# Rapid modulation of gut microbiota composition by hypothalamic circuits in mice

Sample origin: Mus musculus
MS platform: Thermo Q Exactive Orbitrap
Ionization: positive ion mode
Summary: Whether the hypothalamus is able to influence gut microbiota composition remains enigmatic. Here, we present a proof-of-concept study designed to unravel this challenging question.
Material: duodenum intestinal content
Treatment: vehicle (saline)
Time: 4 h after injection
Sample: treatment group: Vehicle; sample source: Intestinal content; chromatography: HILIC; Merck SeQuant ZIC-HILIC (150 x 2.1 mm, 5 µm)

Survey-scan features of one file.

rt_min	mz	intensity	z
9.15	373.244	4.3e5	-
9.15	183.113	4.3e5	-
9.15	147.076	4.3e5	-
9.15	172.097	4.2e5	-
9.15	109.063	3.2e5	-
9.15	304.186	2.3e5	-
9.15	142.050	1.9e5	-
9.15	143.082	1.8e5	-
9.15	489.271	1.7e5	-
9.15	567.349	6.6e4	-
9.15	109.072	4.4e4	-
9.20	297.144	8.1e5	-
9.20	140.082	7.7e5	-
9.20	145.134	7.6e5	-
9.20	130.061	2.0e5	-
9.20	83.066	1.0e5	-
9.20	107.060	6.4e4	-
9.25	161.092	7.0e5	-
9.25	157.097	3.1e5	-
9.25	129.102	2.8e5	-
9.25	61.029	1.4e5	-
9.25	512.334	1.1e5	-
9.25	184.933	1.0e5	-
9.30	180.087	4.8e5	-
9.30	124.100	4.4e5	-
9.30	92.002	2.0e5	-
9.30	318.202	1.8e5	-
9.30	359.104	1.8e5	-
9.30	546.354	1.6e5	-
9.30	145.049	1.4e5	-
9.30	127.039	9.5e4	-
9.30	83.068	6.5e4	-
9.36	713.066	1.0e6	-
9.36	179.040	9.7e5	-
9.36	177.043	9.5e5	-
9.36	711.070	8.2e5	-
9.36	176.128	4.4e5	-
9.36	181.038	3.1e5	-
9.36	117.102	2.9e5	-
9.36	90.061	9.7e4	-
9.36	124.040	6.0e4	-
9.41	167.049	2.3e5	-
9.47	74.096	1.0e6	1
9.47	128.082	1.0e6	-
9.47	271.140	7.4e5	-
9.47	86.060	4.5e5	-
9.47	87.044	3.7e5	-
9.47	559.345	2.6e5	-
9.47	446.260	2.1e5	-
9.47	442.265	1.2e5	-
9.47	217.155	9.9e4	-
9.47	350.171	9.4e4	-
9.47	188.092	6.4e4	-
9.52	146.117	1.1e6	-
9.52	334.186	9.4e5	-
9.52	165.077	9.2e5	-
9.52	84.081	7.6e5	-
9.52	261.144	7.2e5	1
9.52	272.134	7.1e5	-
9.52	202.119	6.8e5	-
9.52	79.029	6.2e5	-
9.52	88.076	5.5e5	-
9.52	375.223	4.2e5	-
9.52	111.055	3.7e5	-
9.52	160.097	3.3e5	-
9.52	614.351	3.0e5	-
9.52	83.064	2.5e5	-
9.52	172.097	2.1e5	-
9.52	190.107	2.1e5	-
9.52	186.112	1.8e5	-
9.52	213.123	1.7e5	-
9.52	194.117	1.7e5	-
9.52	83.065	1.7e5	-
9.52	108.057	1.6e5	-
9.52	130.109	1.6e5	-
9.52	81.042	1.5e5	-
9.52	473.271	1.4e5	-
9.52	298.148	1.3e5	-
9.52	346.197	1.3e5	-
9.52	328.139	1.3e5	-
9.52	318.148	1.2e5	-
9.52	357.355	1.0e5	-
9.52	555.349	9.9e4	-
9.52	167.081	9.5e4	-
9.52	197.001	9.5e4	-
9.52	172.956	9.2e4	-
9.52	169.097	7.6e4	-
9.52	432.280	7.3e4	-
9.52	212.149	7.0e4	-
9.52	179.064	6.7e4	-
9.52	123.085	6.1e4	-
9.52	140.071	5.3e4	-
9.52	117.074	5.2e4	-
9.52	102.128	4.8e4	-
9.57	118.052	1.0e6	-
9.57	447.223	8.7e5	1
9.57	118.080	8.0e5	-
9.57	215.139	8.0e5	-
9.57	131.081	7.3e5	-
9.57	118.120	7.0e5	-
